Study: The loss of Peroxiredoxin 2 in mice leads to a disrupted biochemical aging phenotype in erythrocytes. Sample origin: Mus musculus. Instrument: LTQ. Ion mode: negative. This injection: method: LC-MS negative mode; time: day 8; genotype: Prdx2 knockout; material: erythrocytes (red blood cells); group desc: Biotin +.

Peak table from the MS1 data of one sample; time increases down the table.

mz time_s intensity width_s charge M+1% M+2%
140.1 46 3.3e3 6 - - -
404.0 46 2.6e3 3 - - -
611.2 46 2.4e3 4 - - -
236.9 46 1.6e3 3 - - -
393.0 46 5.9e3 3 - - -
377.1 46 5.1e3 3 - - -
120.2 46 4.4e3 11 - - -
176.1 46 3.4e3 7 - - -
339.1 46 1.8e3 1 - - -
280.2 46 1.5e3 3 - - -
374.5 46 1.3e3 3 - - -
114.1 47 6.1e3 3 - - -
209.1 47 4.6e3 4 - - -
381.1 47 4.2e3 3 - - -
170.1 47 3.3e3 3 - - -
265.1 47 2.5e3 3 - - -
100.1 47 7.1e3 14 - - -
207.1 47 3.9e3 4 - - -
305.1 47 3.3e3 3 - - -
202.1 47 1.9e3 4 - - -
142.2 48 3.7e3 5 - - -
196.0 48 2.5e3 3 - - -
210.1 48 2.2e3 3 - - -
204.0 48 1.8e3 7 - - -
326.4 48 1.8e3 4 - - -
415.2 48 1.5e3 2 - - -
316.4 48 2.3e3 2 - - -
206.2 48 2.1e3 6 - - -
299.0 48 1.6e3 4 - - -
313.0 48 1.3e3 4 - - -
329.9 49 2.3e3 7 - - -
193.8 49 2.1e3 3 - - -
257.8 49 1.4e3 3 - - -
229.0 49 7.0e3 5 - - -
312.0 49 2.6e3 3 - - -
297.3 49 2.2e3 10 - - -
350.6 49 2.2e3 4 - - -
301.0 49 2.2e3 11 - - -
239.1 49 1.6e3 2 - - -
373.0 49 1.6e3 3 - - -
273.6 50 4.1e3 4 - - -
264.0 50 3.4e3 3 - - -
351.0 50 2.5e3 3 - - -
344.5 50 2.1e3 1 - - -
311.1 50 2.0e3 3 - - -
259.0 50 1.6e3 3 - - -
363.1 50 1.5e3 5 - - -
332.8 50 1.4e3 2 - - -
473.2 50 1.4e3 3 - - -
175.1 50 7.8e3 10 - - -
178.1 50 2.2e3 3 - - -
311.3 51 1.6e3 3 - - -
356.3 51 1.3e3 3 - - -
286.1 52 1.9e3 6 - - -
313.2 52 1.4e3 3 - - -
558.1 53 3.6e3 2 - - -
643.1 53 5.2e3 3 1 22 -
320.6 53 2.8e3 2 - - -
329.3 54 1.8e3 4 - - -
321.3 54 1.4e3 2 - - -
111.2 54 2.5e3 3 - - -
364.7 54 1.6e3 3 - - -
647.2 54 1.4e3 2 - - -
251.0 54 2.1e3 3 - - -
191.1 54 2.1e3 3 - - -
323.0 54 1.6e3 3 - - -
327.0 55 1.8e3 4 - - -
275.0 55 1.5e3 5 - - -
536.2 56 2.0e3 3 1 22 -
327.9 56 1.6e3 4 - - -
156.2 56 2.8e3 9 - - -
263.9 57 1.3e4 2 1 19 -
543.6 57 2.8e3 5 - - -
196.0 57 2.3e3 7 - - -
247.9 57 3.7e3 3 - - -
224.1 57 3.5e3 3 - - -
204.1 57 2.0e3 4 - - -
274.4 57 1.8e3 2 - - -
244.2 57 1.7e3 4 - - -
347.8 57 1.4e3 4 - - -
263.2 58 1.8e3 2 - - -
144.3 58 4.5e3 24 - - -
272.7 60 1.6e3 3 1 30 -
293.1 60 1.3e3 3 - - -
221.0 60 1.8e3 3 - - -
328.1 61 1.9e3 2 - - -
363.6 61 1.6e3 4 - - -
244.9 61 7.1e3 3 - - -
320.5 61 2.0e3 3 - - -
528.1 61 1.5e3 4 - - -
200.2 62 3.3e3 5 - - -
224.1 63 3.9e3 2 - - -
434.1 63 2.7e3 6 1 28 22
244.1 63 1.6e3 4 - - -
329.1 63 1.5e3 3 - - -
272.4 64 1.4e3 4 - - -
257.2 65 1.6e3 15 - - -
239.1 65 2.6e3 3 - - -
316.4 65 1.7e3 4 - - -
327.4 65 1.5e3 3 - - -
220.2 65 1.3e3 4 - - -
311.2 66 2.1e3 2 - - -
662.8 66 2.2e3 2 1 52 -
247.0 66 1.8e3 7 - - -
216.1 66 1.4e3 7 - - -
167.1 67 8.2e3 5 - - -
212.2 67 5.8e3 4 - - -
338.1 67 4.4e3 4 - - -
341.1 67 3.1e3 3 1 31 -
235.1 67 2.3e3 5 - - -
316.6 67 1.9e3 6 - - -
298.4 67 1.4e3 13 - - -
196.2 67 6.7e3 3 - - -
302.2 67 5.3e3 3 - - -
325.1 67 4.4e3 3 1 28 -
251.0 67 2.3e3 5 - - -
210.1 67 1.5e3 19 - - -
226.2 67 1.4e3 3 - - -
215.1 67 2.6e3 6 - - -
303.9 67 2.1e3 2 - - -
299.3 67 1.5e3 7 - - -
148.2 68 7.4e3 3 - - -
423.1 68 2.2e3 3 - - -
174.2 68 2.0e3 5 - - -
328.3 68 1.5e3 5 - - -
363.3 68 1.4e3 7 - - -
300.2 68 1.6e3 5 - - -
339.1 69 1.6e3 6 - - -
301.2 70 1.4e3 4 - - -
244.8 70 3.9e3 7 - - -
381.2 70 1.8e3 4 1 40 -
275.0 70 1.3e3 2 - - -
455.0 72 1.5e4 2 1 26 20
244.2 72 2.5e3 6 - - -
181.1 73 4.7e3 3 - - -
271.2 73 2.7e3 5 - - -
293.1 73 2.6e3 2 - - -
513.2 73 1.9e3 2 - - -
748.1 75 1.7e3 6 1 29 -
528.1 75 1.6e3 3 - - -
566.2 76 1.8e3 4 - - -
236.2 76 2.1e3 2 - - -
442.6 76 1.7e3 2 - - -
326.2 77 4.4e3 3 - - -
533.0 77 1.7e3 3 - - -
264.0 77 1.6e3 5 - - -
351.3 77 1.4e3 6 - - -
214.0 77 7.1e3 3 - - -
268.0 77 2.2e3 3 - - -
355.0 77 1.8e3 4 1 35 -
252.1 77 1.8e3 4 - - -
458.8 77 1.5e3 3 - - -
150.2 77 1.2e4 32 - - -
396.8 78 1.6e3 2 - - -
244.4 78 1.5e3 3 - - -
327.1 78 1.9e3 3 - - -
745.2 79 1.8e3 2 - - -
540.2 79 4.8e3 1 1 14 -
692.2 79 3.4e3 1 1 51 -
679.5 79 3.1e3 1 - - -
699.6 79 2.6e3 2 - - -
682.2 79 1.8e3 2 - - -
274.1 80 4.3e3 3 - - -
275.2 80 1.9e3 2 - - -
224.1 81 5.9e3 2 - - -
333.3 81 1.4e3 5 - - -
329.8 81 1.3e3 5 - - -
351.1 81 1.3e3 4 - - -
245.0 81 2.4e3 4 - - -
328.6 81 2.2e3 4 - - -
301.0 82 2.3e3 19 - - -
309.2 82 1.7e3 2 - - -
466.1 82 4.2e3 2 - - -
243.1 82 3.3e3 4 - - -
375.2 82 1.4e3 2 - - -
407.0 82 4.5e3 2 1 20 12
144.3 82 3.7e3 5 - - -
222.9 83 8.5e3 2 - - -
228.3 83 3.4e3 1 - - -
278.2 83 1.7e3 4 - - -
244.3 83 2.9e3 4 - - -
670.1 83 1.6e3 2 - - -
397.8 83 1.4e3 3 - - -
240.2 83 1.4e3 5 - - -
289.1 84 2.8e3 3 1 21 -
420.2 84 2.0e3 3 - - -
293.2 84 1.9e3 2 - - -
242.2 84 1.9e3 6 - - -
282.2 84 1.3e3 5 - - -
402.3 85 4.7e3 2 1 17 -
217.0 85 3.9e3 4 - - -
373.1 85 1.8e3 7 - - -
266.3 85 1.7e3 2 - - -
559.3 85 1.5e3 2 1 28 -
194.1 85 1.1e4 3 - - -
130.2 85 9.3e3 2 - - -
195.9 85 3.5e3 9 - - -
222.2 85 1.8e3 9 - - -
305.2 85 1.7e3 3 - - -
314.9 85 1.6e3 4 - - -
176.1 86 2.2e3 23 - - -
285.3 86 2.4e3 2 - - -
333.6 86 1.5e3 8 - - -
377.1 86 1.4e4 2 1 20 6
207.1 86 3.9e3 2 - - -
308.1 86 2.1e3 2 - - -
270.2 86 1.7e3 5 - - -
286.3 86 1.6e3 3 - - -
323.8 86 1.4e3 4 - - -
299.2 87 1.8e3 2 - - -
327.0 87 1.7e3 7 - - -
544.9 87 1.3e3 3 1 37 -
242.5 88 1.5e3 5 - - -
258.5 88 1.9e3 1 - - -
331.6 89 1.5e3 3 - - -
512.2 89 1.3e3 2 - - -
261.0 89 2.1e3 10 - - -
268.2 90 1.6e3 4 - - -
300.9 90 3.6e3 24 - - -
267.1 90 3.3e3 2 - - -
228.1 90 5.9e3 3 - - -
300.3 90 1.5e3 2 - - -
178.4 91 7.1e3 4 - - -
378.2 91 2.8e3 2 - - -
302.2 91 2.7e3 3 - - -
182.1 91 5.3e3 4 - - -
301.3 91 2.3e3 3 - - -
365.3 91 1.4e3 3 - - -
363.0 92 5.7e3 2 - - -
242.1 92 2.0e3 4 - - -
240.2 92 1.3e3 3 - - -
237.1 92 4.2e3 2 - - -
355.1 92 2.1e3 2 - - -
280.6 92 1.6e3 5 - - -
206.2 92 1.6e3 4 - - -
921.0 92 1.5e3 2 - - -
259.1 93 3.1e3 2 - - -
320.6 93 1.8e3 6 - - -
222.1 93 1.5e3 3 - - -
286.4 93 1.5e3 8 - - -
353.3 94 2.3e3 3 1 34 -
329.9 94 1.7e3 6 - - -
328.8 95 2.6e3 18 - - -
244.7 95 3.3e3 8 - - -
313.0 95 1.6e3 8 - - -
300.2 96 1.7e3 3 - - -
236.2 96 4.1e3 2 - - -
363.4 97 2.0e3 4 - - -
420.2 97 1.5e3 4 - - -
228.3 98 3.3e3 3 - - -
183.0 98 1.2e4 4 - - -
167.1 98 7.1e3 3 - - -
312.5 99 1.4e3 6 - - -
193.1 99 2.8e3 4 - - -
662.1 99 5.3e3 2 1 46 10
244.9 99 3.1e3 24 - - -
228.1 100 4.3e3 3 - - -
190.2 100 3.0e3 3 - - -
330.5 100 1.9e3 14 - - -
216.4 100 2.0e3 3 - - -
398.2 100 1.7e3 3 1 35 -
226.2 101 1.8e3 2 - - -
264.2 101 1.7e3 5 - - -
380.9 101 1.6e3 2 - - -
372.7 101 1.7e3 7 - - -
251.1 102 4.6e3 2 1 24 -
443.0 102 4.5e3 2 1 22 -
120.3 102 4.2e3 3 - - -
246.8 102 1.8e3 3 - - -
330.0 102 1.7e3 4 - - -
223.0 102 1.9e3 6 - - -
285.3 103 1.5e3 13 - - -
258.2 103 1.3e3 2 - - -
363.3 103 2.0e3 7 - - -
256.2 104 7.7e3 3 1 25 -
347.0 104 1.4e3 3 - - -
234.5 104 1.4e3 5 - - -
245.9 104 1.4e3 9 - - -
266.6 105 2.3e3 5 - - -
397.3 105 1.7e3 2 - - -
301.3 105 1.4e3 5 - - -
279.2 106 3.3e3 3 - - -
280.5 106 1.4e3 6 - - -
156.3 107 2.1e3 18 - - -
457.1 108 2.1e3 3 - - -
518.9 108 1.7e3 3 - - -
498.2 108 1.5e3 5 - - -
316.4 108 2.5e3 3 - - -
286.6 108 1.4e3 6 - - -
326.8 108 1.3e3 7 - - -
266.4 108 1.3e3 6 - - -
267.1 108 2.2e3 7 - - -
330.7 108 1.3e3 5 - - -
350.6 109 1.5e3 4 - - -
250.6 109 1.8e3 5 - - -
328.2 109 1.7e3 4 - - -
430.1 110 1.6e3 1 - - -
193.1 110 1.6e4 2 - - -
341.3 110 3.2e3 2 1 28 -
244.6 110 3.0e3 7 - - -
387.0 110 1.9e3 3 - - -
192.1 111 2.0e3 3 - - -
373.0 111 1.8e3 7 - - -
330.1 111 1.3e3 6 - - -
334.6 111 1.3e3 2 - - -
260.6 112 1.3e3 4 - - -
268.3 112 1.6e3 2 - - -
312.4 112 1.5e3 4 - - -
570.4 112 1.4e3 1 - - -
325.2 113 1.3e3 3 - - -
434.1 113 3.6e3 4 - - -
323.9 113 2.1e3 3 - - -
363.1 113 1.7e3 9 - - -
302.6 113 1.3e3 3 - - -
344.7 113 6.3e3 2 - - -
239.1 113 3.8e3 2 - - -
481.0 113 3.3e3 2 1 27 -
478.9 113 2.0e3 2 - - -
286.2 113 1.6e3 3 - - -
480.2 113 1.5e3 4 - - -
518.9 113 1.5e3 4 - - -
367.2 114 8.6e3 2 1 16 7
233.1 114 5.9e3 2 - - -
268.0 114 3.6e3 2 - - -
715.3 114 3.1e3 3 1 33 -
562.3 114 2.3e3 2 1 19 -
272.2 114 2.0e3 5 - - -
216.3 114 1.9e3 7 - - -
365.2 114 1.9e3 4 - - -
299.3 114 1.7e3 8 - - -
208.1 114 1.5e3 7 - - -
358.0 114 1.4e3 2 - - -
560.4 114 1.4e3 3 - - -
170.2 114 5.8e3 3 - - -
217.0 114 5.4e3 4 - - -
346.0 114 3.0e3 2 - - -
359.2 114 1.8e3 3 - - -
578.1 114 1.4e3 2 - - -
450.8 115 1.6e3 2 - - -
327.3 115 1.4e3 5 - - -
295.2 116 5.4e3 2 1 32 -
443.1 116 3.8e3 2 - - -
377.2 116 1.5e3 3 - - -
223.1 116 8.6e3 2 1 16 -
328.9 116 2.3e3 5 - - -
441.3 116 1.8e3 1 - - -
636.2 117 1.8e3 1 - - -
429.1 117 1.6e3 3 - - -
221.1 118 3.9e3 2 - - -
330.8 118 1.7e3 3 - - -
220.2 118 1.5e3 4 - - -
178.2 118 7.8e3 4 - - -
265.2 118 1.9e3 5 - - -
246.1 119 1.4e3 4 - - -
250.2 120 1.6e3 14 - - -
372.8 120 1.8e3 9 - - -
295.4 120 1.4e3 5 - - -
350.7 121 1.8e3 7 1 31 -
246.9 121 1.9e3 5 - - -
328.4 122 2.1e3 7 - - -
427.3 123 1.7e3 5 - - -
429.3 123 1.4e3 2 - - -
286.6 123 1.3e3 3 - - -
730.1 123 1.3e3 2 - - -
327.1 123 1.7e3 8 - - -
443.1 123 5.7e3 2 - - -
333.0 123 1.7e3 3 - - -
244.9 124 3.3e3 11 - - -
242.2 124 1.9e3 5 - - -
333.8 125 1.4e3 2 - - -
250.9 125 2.1e3 8 - - -
160.2 125 1.9e3 15 - - -
202.2 125 1.6e3 11 - - -
483.1 126 1.5e3 2 - - -
302.5 126 1.5e3 5 - - -
228.9 126 6.1e3 14 - - -
222.0 126 2.2e3 3 - - -
334.5 126 1.3e3 2 - - -
485.3 127 1.4e3 3 - - -
328.9 127 2.4e3 7 - - -
647.7 128 2.5e3 4 - - -
670.3 128 2.4e3 3 - - -
301.0 128 1.9e3 2 - - -
306.2 128 1.4e3 4 - - -
938.6 128 6.1e3 4 - - -
462.4 128 3.4e3 3 - - -
120.3 128 2.9e3 23 - - -
270.2 128 2.5e3 5 - - -
315.9 128 2.4e3 2 - - -
308.0 128 2.2e3 4 - - -
226.1 128 1.6e3 5 - - -
869.0 128 1.5e3 2 - - -
452.7 128 1.5e3 3 - - -
274.2 128 1.4e3 10 - - -
414.1 128 1.4e3 6 - - -
439.3 129 1.0e4 3 1 31 6
291.8 129 6.1e3 4 1 28 -
624.0 129 4.5e3 3 - - -
939.1 129 4.2e3 3 - - -
267.2 129 3.4e3 4 - - -
